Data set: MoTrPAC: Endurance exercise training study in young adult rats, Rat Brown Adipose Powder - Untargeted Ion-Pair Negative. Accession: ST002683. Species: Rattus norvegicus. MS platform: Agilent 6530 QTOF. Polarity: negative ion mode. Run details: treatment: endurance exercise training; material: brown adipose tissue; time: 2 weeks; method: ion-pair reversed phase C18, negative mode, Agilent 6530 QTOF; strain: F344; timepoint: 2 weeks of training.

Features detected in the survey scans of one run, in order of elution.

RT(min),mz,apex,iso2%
13.91,691.023,2.2e3,-
13.92,996.740,9.2e3,-
13.92,426.261,5.3e3,-
13.92,1123.003,3.5e3,-
13.94,499.285,8.0e3,-
13.94,280.159,3.2e3,-
13.96,490.238,3.1e3,-
13.96,660.191,3.0e3,-
13.96,562.277,2.2e3,-
13.97,411.250,1.0e4,-
13.97,498.291,2.7e3,-
13.97,830.141,2.5e3,-
13.97,1121.056,2.3e3,-
13.99,920.242,4.2e3,-
13.99,467.286,3.1e3,-
13.99,1195.062,2.2e3,-
13.99,1161.055,2.2e3,-
13.99,1097.050,2.2e3,-
14.02,401.336,3.6e3,-
14.02,1153.056,3.5e3,-
14.02,1169.055,2.6e3,-
14.02,1181.063,2.3e3,-
14.02,1047.045,2.2e3,-
14.02,1193.058,2.2e3,-
14.04,1038.021,4.3e3,-
14.04,953.043,4.2e3,-
14.04,472.260,2.9e3,-
14.04,1187.059,2.8e3,-
14.04,1117.047,2.6e3,-
14.04,1125.049,2.5e3,-
14.04,1159.055,2.5e3,-
14.04,1039.037,2.5e3,-
14.04,1163.058,2.5e3,-
14.04,1157.051,2.4e3,-
14.04,1129.056,2.3e3,-
14.04,1175.058,2.3e3,-
14.04,1147.058,2.3e3,-
14.04,1067.037,2.3e3,-
14.04,1191.060,2.2e3,-
14.04,1075.045,2.2e3,-
14.04,1105.055,2.1e3,-
14.04,1186.064,2.1e3,-
14.04,1043.045,2.0e3,-
14.04,1094.064,2.0e3,-
14.05,1053.044,2.1e3,-
14.09,1149.014,3.0e3,-
14.12,316.909,5.5e3,-
14.12,467.264,3.3e3,-
14.12,1183.020,3.0e3,-
14.12,1145.011,2.7e3,-
14.12,115.917,2.3e3,-
14.12,295.126,2.0e3,-
14.14,1080.992,3.4e3,-
14.14,1155.015,2.9e3,-
14.14,1195.009,2.9e3,-
14.14,1060.998,2.7e3,-
14.14,992.992,2.4e3,-
14.14,1076.018,2.4e3,-
14.14,1039.192,2.2e3,-
14.15,868.022,3.9e3,-
14.15,1185.003,3.3e3,-
14.15,1148.997,3.2e3,-
14.15,1084.994,2.9e3,-
14.15,996.989,2.6e3,-
14.15,100.930,2.6e3,-
14.15,978.990,2.4e3,-
14.17,1166.645,8.5e3,-
14.17,316.906,6.7e3,-
14.17,231.932,5.1e3,-
14.17,1106.994,3.2e3,-
14.17,1112.999,2.9e3,-
14.17,976.006,2.5e3,-
14.17,1053.004,2.4e3,-
14.19,1016.251,6.5e3,21
14.19,1152.996,3.5e3,-
14.19,1129.000,3.3e3,-
14.19,1192.999,3.3e3,-
14.19,1191.000,3.2e3,-
14.19,1056.992,3.2e3,-
14.19,1140.997,3.1e3,-
14.19,1094.997,3.1e3,-
14.19,1197.009,2.9e3,-
14.19,1070.996,2.9e3,-
14.19,1032.990,2.9e3,-
14.19,1076.992,2.8e3,-
14.19,1041.005,2.7e3,-
14.19,1048.995,2.7e3,-
14.19,1073.007,2.7e3,-
14.19,1006.994,2.6e3,-
14.19,1162.025,2.5e3,-
14.19,1130.024,2.2e3,-
14.19,1084.019,2.2e3,-
14.19,1172.032,2.1e3,-
14.19,1168.027,2.1e3,-
14.19,1020.017,2.1e3,-
14.20,1122.976,5.3e3,-
14.20,953.002,4.4e3,-
14.20,1117.000,3.8e3,-
14.20,980.996,3.8e3,-
14.20,1038.989,3.4e3,-
14.20,1175.003,3.3e3,-
14.20,1074.997,3.0e3,-
14.20,1189.005,3.0e3,-
14.20,1141.009,3.0e3,-
14.20,1150.015,2.9e3,-
14.20,1042.998,2.9e3,-
14.20,986.997,2.6e3,-
14.20,1010.991,2.6e3,-
14.20,1068.997,2.6e3,-
14.20,467.269,2.5e3,-
14.20,938.988,2.4e3,-
14.20,956.990,2.1e3,-
14.22,564.271,6.5e3,-
14.22,694.926,3.7e3,-
14.22,1131.003,3.5e3,-
14.22,1124.995,3.5e3,-
14.22,1196.995,3.4e3,-
14.22,1187.001,3.4e3,-
14.22,1179.013,3.1e3,-
14.22,1164.999,3.0e3,-
14.22,1102.996,3.0e3,-
14.22,1086.998,2.9e3,-
14.22,1138.998,2.9e3,-
14.22,1004.991,2.9e3,-
14.22,1058.991,2.8e3,-
14.22,990.989,2.7e3,-
14.22,1178.018,2.5e3,-
14.22,1182.015,2.4e3,-
14.22,1054.013,2.4e3,-
14.22,994.990,2.2e3,-
14.24,1081.667,1.0e4,-
14.24,553.276,4.7e3,-
14.24,132.919,4.4e3,-
14.24,283.124,4.0e3,-
14.24,1054.994,3.4e3,-
14.24,1142.997,3.3e3,-
14.24,1126.995,3.3e3,-
14.24,1166.993,3.3e3,-
14.24,1144.995,3.3e3,-
14.24,1146.995,3.2e3,-
14.24,1064.993,3.1e3,-
14.24,1100.998,3.0e3,-
14.24,1104.996,3.0e3,-
14.24,1066.995,3.0e3,-
14.24,1115.002,2.9e3,-
14.24,1068.016,2.9e3,-
14.24,1092.994,2.8e3,-
14.24,984.981,2.7e3,-
14.24,1046.995,2.7e3,-
14.24,1026.991,2.7e3,-
14.24,910.963,2.6e3,-
14.24,1124.151,2.6e3,-
14.24,946.987,2.3e3,-
14.24,950.985,2.2e3,-
14.24,944.987,2.0e3,-
14.25,996.694,1.0e4,-
14.25,1097.004,3.2e3,-
14.25,1150.999,3.1e3,-
14.25,415.334,3.0e3,-
14.25,1098.998,2.9e3,-
14.25,1092.019,2.8e3,-
14.25,1136.994,2.7e3,-
14.25,998.005,2.1e3,-
14.25,960.987,2.1e3,96
14.27,516.230,4.6e3,-
14.27,1111.005,3.7e3,-
14.27,1154.999,3.6e3,-
14.27,1096.986,3.3e3,-
14.27,1194.999,3.1e3,-
14.27,771.149,3.1e3,-
14.27,1040.992,3.0e3,-
14.27,1062.991,2.8e3,-
14.27,966.000,2.8e3,-
14.27,686.175,2.7e3,-
14.27,1014.988,2.5e3,-
14.27,971.999,2.4e3,-
14.27,1020.992,2.3e3,-
14.29,434.266,6.5e3,-
14.29,484.257,4.1e3,-
14.29,1159.000,3.8e3,87
14.29,1076.006,3.2e3,-
14.29,1060.003,3.2e3,-
14.29,1132.998,3.1e3,-
14.29,941.095,3.1e3,-
14.29,1118.994,3.0e3,103
14.29,1082.009,3.0e3,-
14.29,1050.008,3.0e3,-
14.29,1080.005,2.9e3,-
14.29,1158.017,2.8e3,-
14.29,1020.002,2.8e3,-
14.29,856.122,2.7e3,-
14.29,1104.008,2.6e3,-
14.29,1034.997,2.4e3,-
14.29,986.990,2.4e3,-
14.30,494.258,6.7e3,-
14.30,1037.987,4.9e3,-
14.30,992.253,4.4e3,-
14.30,1178.995,3.4e3,-
14.30,1174.990,3.3e3,-
14.30,1078.001,3.3e3,-
14.30,1148.006,3.1e3,-
14.30,1088.003,3.1e3,-
14.30,1058.000,3.1e3,-
14.30,1108.993,3.1e3,-
14.30,988.989,2.9e3,-
14.30,1032.005,2.8e3,-
14.30,1008.991,2.4e3,-
14.30,918.979,2.4e3,-
14.30,945.992,2.4e3,-
14.30,1002.988,2.2e3,-
14.30,966.991,2.2e3,-
14.30,1042.985,2.2e3,-
14.30,1014.235,2.1e3,-
14.32,1011.998,3.6e3,-
14.32,1162.993,3.4e3,-
14.32,1198.014,3.3e3,-
14.32,1106.007,3.2e3,-
14.32,1152.011,3.2e3,-
14.32,1070.006,3.1e3,-
14.32,1188.014,3.1e3,-
14.32,1126.011,3.1e3,-
14.32,1170.997,3.1e3,94
14.32,329.193,2.9e3,-
14.32,953.999,2.7e3,-
14.32,1114.011,2.7e3,-
14.32,1005.997,2.7e3,-
14.32,1018.986,2.4e3,-
14.32,1030.992,2.4e3,-
14.32,977.996,2.3e3,-
14.32,456.286,2.1e3,-
14.34,231.935,6.1e3,-
14.34,572.284,5.1e3,43
14.34,266.201,4.7e3,-
14.34,544.258,4.2e3,-
14.34,1138.006,3.4e3,-
14.34,1092.008,3.3e3,-
14.34,1094.011,3.1e3,-
14.34,1144.011,3.1e3,-
14.34,1072.992,3.1e3,-
14.34,1176.011,3.1e3,-
14.34,1102.004,3.0e3,-
14.34,1084.003,3.0e3,-
14.34,1052.987,3.0e3,-
14.34,1040.001,3.0e3,-
14.34,1014.005,3.0e3,-
14.34,1156.017,2.9e3,-
14.34,1016.002,2.9e3,-
14.34,1108.006,2.9e3,-
14.34,1044.996,2.8e3,-
14.34,1030.004,2.7e3,-
14.34,1096.006,2.7e3,-
14.34,975.996,2.7e3,-
14.34,992.000,2.6e3,-
14.34,1114.989,2.5e3,-
14.34,1024.993,2.4e3,-
14.34,940.002,2.4e3,-
14.34,998.991,2.3e3,95
14.34,560.257,2.3e3,-
14.34,957.997,2.0e3,-
14.34,964.985,2.0e3,-
14.35,979.982,8.7e3,30
14.35,972.230,6.3e3,23
14.35,1190.009,3.6e3,-
14.35,1162.008,3.5e3,-
14.35,1170.012,3.4e3,-
14.35,1056.004,3.2e3,-
14.35,1025.999,3.2e3,-
14.35,1136.009,3.1e3,-
14.35,1068.004,3.1e3,-
14.35,1176.998,3.1e3,-
14.35,1134.007,3.0e3,-
14.35,1051.998,2.9e3,-
14.35,1034.009,2.9e3,-
14.35,1192.013,2.8e3,-
14.35,1090.004,2.7e3,-
14.35,1028.995,2.5e3,-
14.35,947.993,2.2e3,-
14.35,927.995,2.1e3,-
14.37,744.923,4.7e3,-
14.37,1124.006,3.6e3,-
14.37,1062.000,3.3e3,-
14.37,1174.008,3.3e3,-
14.37,1182.009,3.1e3,-
14.37,1098.003,3.1e3,-
14.37,1034.003,3.0e3,-
14.37,1072.005,2.9e3,-
14.37,1042.003,2.9e3,-
14.37,1186.016,2.8e3,-
14.37,1022.000,2.7e3,-
14.37,987.994,2.6e3,-
14.37,1013.992,2.5e3,-
14.37,538.276,2.5e3,-
14.37,1012.985,2.4e3,-
14.37,951.995,2.3e3,-
14.39,307.146,7.7e3,-
14.39,605.032,4.0e3,-
14.39,520.059,3.9e3,-
14.39,435.086,3.8e3,-
14.39,690.007,3.3e3,-
14.39,1118.011,3.3e3,-
14.39,1066.005,3.2e3,-
14.39,1100.006,3.1e3,-
14.39,995.994,3.0e3,-
14.39,993.992,3.0e3,-
14.39,1146.015,3.0e3,-
14.39,774.982,2.7e3,-
14.39,1003.996,2.7e3,-
14.39,974.000,2.4e3,-
14.39,960.001,2.4e3,-
14.39,933.998,2.0e3,-
14.40,440.142,5.1e3,-
14.40,567.295,4.4e3,-
14.40,1184.014,3.1e3,-
14.40,1048.005,3.0e3,-
14.40,1152.013,2.9e3,-
14.40,1163.006,2.8e3,-
14.40,1028.004,2.8e3,-
14.40,1168.014,2.7e3,-
14.40,468.265,2.6e3,-
14.40,1018.006,2.6e3,-
14.40,1002.001,2.5e3,-
14.40,963.999,2.2e3,-
14.40,570.304,2.2e3,-
14.40,955.996,2.1e3,-
14.40,949.994,2.1e3,-
14.42,1130.008,3.7e3,-
14.42,1154.008,3.0e3,-
14.42,1110.009,3.0e3,-
14.42,998.001,3.0e3,-
14.42,1018.272,2.7e3,-
14.42,967.997,2.4e3,-
14.42,1052.012,2.3e3,-
14.42,586.304,2.2e3,-
14.42,946.994,2.1e3,-
14.44,976.943,7.6e3,-
14.44,948.239,6.6e3,25
14.44,1146.885,5.4e3,-
14.44,309.142,4.2e3,-
14.44,503.298,4.2e3,-
14.44,1166.011,3.1e3,-
14.44,1054.008,3.0e3,-
14.44,1086.007,3.0e3,-
14.44,985.998,2.7e3,-
14.44,1121.007,2.7e3,-
14.44,1137.012,2.2e3,-
14.45,520.269,9.9e3,-
14.45,891.965,8.3e3,-
14.45,1061.912,5.9e3,-
14.45,957.169,5.1e3,25
14.45,1140.005,3.3e3,-
14.45,1128.010,3.0e3,-
14.45,1180.016,3.0e3,-
14.45,251.192,2.6e3,-
14.45,969.999,2.5e3,-
14.45,365.220,2.5e3,-
14.45,919.993,2.4e3,-
14.45,1118.999,2.4e3,-
14.45,755.425,2.3e3,-
14.45,948.001,2.3e3,-
14.45,970.221,2.2e3,-
14.47,503.363,9.4e3,-
14.47,787.221,7.8e3,19
14.47,872.195,6.7e3,-
14.47,617.273,6.2e3,25
14.47,702.247,5.7e3,-
14.47,389.293,5.7e3,-
14.47,595.292,5.3e3,-
14.47,1042.142,4.6e3,25
14.47,1127.117,4.1e3,-
14.47,379.142,3.6e3,-
14.47,1194.012,3.3e3,-
14.47,1046.002,3.1e3,-
14.47,1122.008,3.1e3,-
14.47,1010.000,2.8e3,-
14.47,1036.007,2.8e3,-
14.47,1185.010,2.6e3,-
14.47,354.212,2.3e3,-
14.47,931.991,2.1e3,-
14.47,1188.160,2.1e3,-
14.47,1000.994,2.0e3,-
14.49,977.987,3.0e3,-
14.49,1145.008,2.2e3,-
14.50,794.925,4.7e3,-
14.50,472.322,3.4e3,-
14.50,1142.007,3.3e3,-
14.50,328.185,3.3e3,-
14.50,1064.003,2.8e3,-
14.50,1047.999,2.6e3,-
14.50,1059.995,2.4e3,-
14.50,943.990,2.1e3,-
14.50,941.997,2.1e3,-
14.52,983.971,4.6e3,-
14.52,1170.003,2.4e3,-
14.52,321.161,2.0e3,-
14.54,1044.293,9.3e3,26
14.54,388.231,6.7e3,-
14.54,496.293,5.2e3,-
14.55,809.575,6.1e3,-
14.55,564.293,5.6e3,-
14.55,489.348,4.5e3,-
